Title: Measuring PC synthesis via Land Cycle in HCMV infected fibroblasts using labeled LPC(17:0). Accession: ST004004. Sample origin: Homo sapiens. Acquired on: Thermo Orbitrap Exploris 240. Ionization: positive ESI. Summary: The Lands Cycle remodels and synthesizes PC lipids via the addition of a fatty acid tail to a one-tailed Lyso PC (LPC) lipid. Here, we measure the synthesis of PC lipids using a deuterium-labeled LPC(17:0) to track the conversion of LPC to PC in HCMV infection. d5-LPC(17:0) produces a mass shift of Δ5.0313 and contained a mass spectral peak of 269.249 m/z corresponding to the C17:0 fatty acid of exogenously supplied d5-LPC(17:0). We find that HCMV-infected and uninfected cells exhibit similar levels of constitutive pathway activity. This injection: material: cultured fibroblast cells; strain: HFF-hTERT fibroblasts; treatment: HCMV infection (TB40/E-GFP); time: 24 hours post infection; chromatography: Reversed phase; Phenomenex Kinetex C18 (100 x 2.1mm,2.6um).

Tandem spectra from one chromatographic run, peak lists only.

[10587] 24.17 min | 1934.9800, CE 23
#M/Z  I(rel)
237.0560  89
430.5373  80
656.0030  81
665.5787  86
875.4033  85
1155.1454  95
1176.3528  85
1389.6459  100

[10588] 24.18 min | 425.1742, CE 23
#M/Z  I(rel)
301.9726  26
375.0074  38
410.9386  33
425.1749  100

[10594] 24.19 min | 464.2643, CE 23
#M/Z  I(rel)
50.6800  20
55.8240  18
75.6164  17
78.5492  21
93.3109  18
98.3319  19
134.7085  20
156.3986  19
202.0778  100
209.3598  18
232.3245  19
242.3256  21
284.7079  17

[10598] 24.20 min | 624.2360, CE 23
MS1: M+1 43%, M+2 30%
#M/Z  I(rel)
103.0230  18
202.0780  100
379.1027  16
384.9079  20
510.8316  20

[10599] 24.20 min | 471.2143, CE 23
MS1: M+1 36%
#M/Z  I(rel)
87.9155  15
202.0780  100
228.9601  18
280.6987  13
366.8594  13
471.2144  84

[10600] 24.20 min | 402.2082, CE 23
#M/Z  I(rel)
54.5498  20
82.4817  18
91.1974  23
99.6916  22
106.2736  19
131.3765  17
132.5672  18
154.6586  19
155.0453  18
175.2626  18
202.0781  100
214.5437  19
277.9799  18

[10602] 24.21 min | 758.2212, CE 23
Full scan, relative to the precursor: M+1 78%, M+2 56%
#M/Z  I(rel)
80.9481  7
88.9786  7
119.0104  5
122.1090  7
149.0452  8
167.0556  12
202.0776  36
221.0856  15
225.0431  13
228.9683  6
239.0953  16
281.0505  37
299.0616  100
341.0182  12
355.0703  38
359.0282  41
415.0364  58
429.0884  73
503.1071  51
627.1058  6
758.2231  7

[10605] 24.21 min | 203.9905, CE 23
#M/Z  I(rel)
126.9338  19
161.8652  16
202.0779  88
203.9903  100

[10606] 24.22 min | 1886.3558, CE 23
#M/Z  I(rel)
151.4080  23
164.0722  18
167.2634  20
169.2305  21
202.0781  100
455.9413  20
514.8079  32
1024.8772  20
1031.8607  21
1228.5698  23

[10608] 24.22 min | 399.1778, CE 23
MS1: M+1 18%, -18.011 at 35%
#M/Z  I(rel)
51.9020  2
63.0580  3
171.1103  2
202.0778  13
228.9708  3
276.0180  2
286.1592  2
295.7289  2
399.1779  100

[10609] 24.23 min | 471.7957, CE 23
#M/Z  I(rel)
183.1383  16
202.0778  100
222.2158  14
228.9685  22
360.6691  16
420.7084  17
433.0801  15

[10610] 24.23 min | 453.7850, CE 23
#M/Z  I(rel)
84.0374  16
88.9784  25
202.0778  100
228.9668  22
286.7254  17
359.2067  17
386.3779  18
